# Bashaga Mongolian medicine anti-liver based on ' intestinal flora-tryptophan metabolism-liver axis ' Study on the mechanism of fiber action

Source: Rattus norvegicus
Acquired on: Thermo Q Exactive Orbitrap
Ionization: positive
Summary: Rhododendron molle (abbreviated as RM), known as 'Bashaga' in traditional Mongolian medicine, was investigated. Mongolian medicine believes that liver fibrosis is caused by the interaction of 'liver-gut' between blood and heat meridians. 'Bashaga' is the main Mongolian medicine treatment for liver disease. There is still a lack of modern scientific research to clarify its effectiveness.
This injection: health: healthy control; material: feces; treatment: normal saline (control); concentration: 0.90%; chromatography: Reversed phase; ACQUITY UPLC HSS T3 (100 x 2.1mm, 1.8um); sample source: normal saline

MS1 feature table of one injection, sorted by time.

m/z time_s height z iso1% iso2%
250.1567 370 1.8e5 - - -
452.4213 370 1.6e5 - - -
181.9779 370 1.3e5 - - -
499.3394 370 1.3e5 - - -
314.3419 370 1.2e5 - - -
131.5338 372 1.9e6 - - -
122.5475 372 1.2e6 - - -
109.0229 372 1.0e6 - - -
374.3631 372 6.4e5 - - -
371.2584 372 6.1e5 - - -
201.9759 372 4.3e5 - - -
389.2689 372 3.5e5 - - -
130.5336 372 3.0e5 - - -
110.5190 372 2.3e5 - - -
203.9714 372 2.0e5 - - -
144.0657 372 1.9e5 - - -
130.1548 372 1.8e5 - - -
584.4315 372 1.8e5 - - -
186.9565 372 1.7e5 - - -
183.9891 372 1.6e5 - - -
174.1491 372 1.3e5 - - -
224.0117 372 1.3e5 - - -
123.0492 372 1.2e5 - - -
116.1438 372 1.2e5 - - -
433.3317 372 1.2e5 - - -
214.2167 372 1.1e5 - - -
159.9694 372 1.1e5 - - -
286.3106 375 1.3e6 1 20 -
390.3214 375 9.0e5 1 18 -
630.4059 375 8.1e5 1 32 -
295.1906 375 7.0e5 - - -
200.2473 375 4.1e5 - - -
125.9866 375 4.1e5 - - -
598.3069 375 4.0e5 - - -
700.4112 375 2.5e5 - - -
635.3605 375 2.4e5 - - -
302.3054 375 2.4e5 - - -
515.2758 375 1.5e5 - - -
339.2896 375 1.5e5 - - -
151.0756 375 1.4e5 - - -
